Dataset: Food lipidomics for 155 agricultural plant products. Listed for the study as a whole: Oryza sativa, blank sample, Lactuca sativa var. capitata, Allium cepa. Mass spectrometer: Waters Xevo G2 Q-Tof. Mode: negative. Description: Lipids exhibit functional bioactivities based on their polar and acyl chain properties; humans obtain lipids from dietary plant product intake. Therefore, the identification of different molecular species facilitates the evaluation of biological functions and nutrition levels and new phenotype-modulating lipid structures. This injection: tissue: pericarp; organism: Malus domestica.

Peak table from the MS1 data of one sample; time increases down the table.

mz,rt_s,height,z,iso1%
101.933,576,1.5e2,-,-
318.723,576,1.1e2,-,-
148.051,576,1.9e2,-,-
159.973,577,1.2e2,-,-
127.051,577,1.5e2,-,-
257.815,577,1.4e2,-,-
288.757,577,1.3e2,-,-
344.189,577,3.2e2,-,-
136.054,577,2.2e2,-,-
319.229,577,1.7e2,-,-
300.209,577,1.7e2,-,-
231.931,578,1.7e2,-,-
320.722,578,1.9e2,-,-
299.205,578,5.0e2,-,-
671.456,578,1.4e2,-,-
195.810,578,4.8e2,-,-
124.054,578,1.6e2,-,-
138.019,579,1.1e2,-,-
695.479,579,1.7e2,-,-
322.720,579,3.0e2,-,-
199.801,579,1.9e2,-,-
226.904,579,1.5e2,-,-
101.934,580,1.7e2,-,-
133.014,580,4.8e2,-,-
320.715,580,4.0e2,-,-
695.453,580,2.6e2,-,-
159.893,580,1.4e2,-,-
322.715,580,4.2e2,-,-
147.029,580,3.8e2,-,-
144.882,580,3.7e2,-,-
197.806,580,3.6e2,-,-
319.231,581,2.1e2,-,-
187.950,581,2.0e2,-,-
130.044,581,1.5e2,-,-
123.054,581,1.1e2,-,-
324.712,582,2.2e2,-,-
136.054,582,3.5e2,-,-
257.821,582,1.6e2,-,-
115.005,582,1.7e2,-,-
146.878,582,1.1e2,-,-
1003.838,583,5.0e2,1,46
219.845,583,3.5e2,-,-
115.001,583,1.9e2,-,-
1002.837,583,4.8e2,-,-
134.035,583,3.1e2,-,-
669.446,584,1.6e2,-,-
127.052,584,1.3e2,-,-
197.811,584,4.1e2,-,-
159.974,584,1.4e2,-,-
300.206,584,2.1e2,-,-
195.813,585,2.6e2,-,-
1004.863,585,2.3e2,-,-
139.007,585,1.6e2,-,-
109.040,585,5.6e2,-,-
142.884,585,3.9e2,-,-
231.933,585,2.0e2,-,-
162.840,585,1.8e2,-,-
187.939,585,2.5e2,-,-
669.461,585,1.2e2,-,-
1028.864,586,2.2e2,-,-
324.717,586,1.6e2,-,-
147.032,586,1.7e2,-,-
101.934,586,2.1e2,-,-
130.044,587,2.2e2,-,-
136.051,587,1.3e2,-,-
110.039,587,2.4e2,-,-
197.811,587,3.1e2,-,-
115.006,587,9.7e1,-,-
221.847,587,1.6e2,-,-
124.051,588,2.9e2,-,-
107.029,588,1.6e2,-,-
123.059,588,1.3e2,-,-
219.850,588,2.4e2,-,-
696.460,588,1.6e2,-,-
134.897,588,1.3e2,-,-
119.945,588,9.9e1,-,-
137.009,588,1.6e2,-,-
257.819,589,2.3e2,-,-
695.475,589,2.0e2,-,-
377.274,589,1.1e2,-,-
182.836,589,3.0e2,-,-
201.958,589,2.8e2,-,-
300.204,589,3.1e2,-,-
319.224,589,1.4e2,-,-
119.949,589,1.9e2,-,-
322.714,590,4.6e2,-,-
107.024,590,2.6e2,-,-
255.825,590,2.1e2,-,-
324.718,590,1.3e2,-,-
106.043,590,2.9e2,-,-
1003.835,590,2.1e2,-,-
485.289,590,1.5e2,-,-
319.233,591,2.0e2,-,-
223.840,591,1.4e2,-,-
300.200,591,2.1e2,-,-
231.934,591,2.0e2,-,-
219.844,591,3.5e2,-,-
187.941,591,1.4e2,-,-
197.810,592,3.5e2,-,-
143.952,592,1.3e2,-,-
139.006,592,1.2e2,-,-
142.884,592,2.5e2,-,-
123.055,592,1.7e2,-,-
144.882,592,3.0e2,-,-
121.044,592,1.9e2,-,-
695.467,592,1.8e2,-,-
162.842,592,1.4e2,-,-
135.025,592,1.0e2,-,-
261.889,593,1.3e2,-,-
133.017,593,4.3e2,-,-
669.452,593,2.5e2,-,-
133.013,593,4.1e2,-,-
320.717,593,2.8e2,-,-
107.025,593,1.2e2,-,-
159.975,594,2.2e2,-,-
187.945,594,1.8e2,-,-
201.960,594,1.9e2,-,-
148.056,594,1.3e2,-,-
134.034,594,1.3e2,-,-
219.849,594,4.9e2,-,-
136.052,595,1.9e2,-,-
195.812,596,4.1e2,-,-
121.040,596,1.4e2,-,-
322.716,596,3.4e2,-,-
199.805,596,2.0e2,-,-
219.845,596,3.0e2,-,-
146.962,596,3.1e2,-,-
255.824,596,2.5e2,-,-
110.038,596,2.2e2,-,-
199.801,596,2.2e2,-,-
115.003,596,2.0e2,-,-
286.755,597,1.3e2,-,-
288.755,597,2.4e2,-,-
144.881,597,3.5e2,-,-
319.230,597,1.6e2,-,-
123.057,597,1.5e2,-,-
144.923,597,1.4e2,-,-
134.893,598,2.0e2,-,-
133.013,598,4.9e2,-,-
101.933,598,1.6e2,-,-
286.761,598,1.1e2,-,-
121.043,598,1.4e2,-,-
110.042,599,1.6e2,-,-
146.966,599,4.3e2,-,-
261.893,599,1.2e2,-,-
124.052,599,1.1e2,-,-
197.804,600,2.6e2,-,-
695.472,600,2.0e2,-,-
106.040,600,1.9e2,-,-
139.010,600,1.9e2,-,-
288.753,600,1.5e2,-,-
485.282,600,4.3e2,-,-
300.197,601,1.7e2,-,-
257.816,601,1.2e2,-,-
115.004,601,1.9e2,-,-
671.455,602,1.4e2,-,-
227.934,602,2.2e2,-,-
344.185,602,1.6e2,-,-
669.451,602,1.5e2,-,-
195.809,602,3.0e2,-,-
201.960,602,1.2e2,-,-
695.484,602,3.3e2,-,-
101.935,602,1.2e2,-,-
146.968,603,3.2e2,-,-
142.881,603,2.9e2,-,-
182.835,603,2.1e2,-,-
691.432,603,2.0e2,-,-
195.813,604,3.2e2,-,-
319.226,604,2.6e2,-,-
115.001,604,2.8e2,-,-
137.009,604,1.1e2,-,-
134.036,605,1.5e2,-,-
139.007,605,1.4e2,-,-
147.023,605,1.3e2,-,-
695.465,605,4.5e2,-,-
123.054,605,3.1e2,-,-
110.037,605,1.6e2,-,-
162.894,605,1.6e2,-,-
106.040,605,1.2e2,-,-
147.032,606,1.0e2,-,-
144.879,606,2.5e2,-,-
257.822,606,1.4e2,-,-
115.005,606,1.3e2,-,-
293.177,606,1.1e2,-,-
485.285,607,2.5e2,-,-
124.053,607,1.4e2,-,-
109.040,607,4.3e2,-,-
134.040,607,2.0e2,-,-
127.050,607,1.2e2,-,-
142.879,607,1.9e2,-,-
227.939,608,1.9e2,-,-
147.030,608,1.3e2,-,-
300.203,608,2.0e2,-,-
121.040,608,1.1e2,-,-
133.012,608,5.1e2,-,-
320.713,608,4.5e2,-,-
162.841,609,1.3e2,-,-
144.879,609,4.1e2,-,-
319.223,609,2.2e2,-,-
162.895,609,3.3e2,-,-
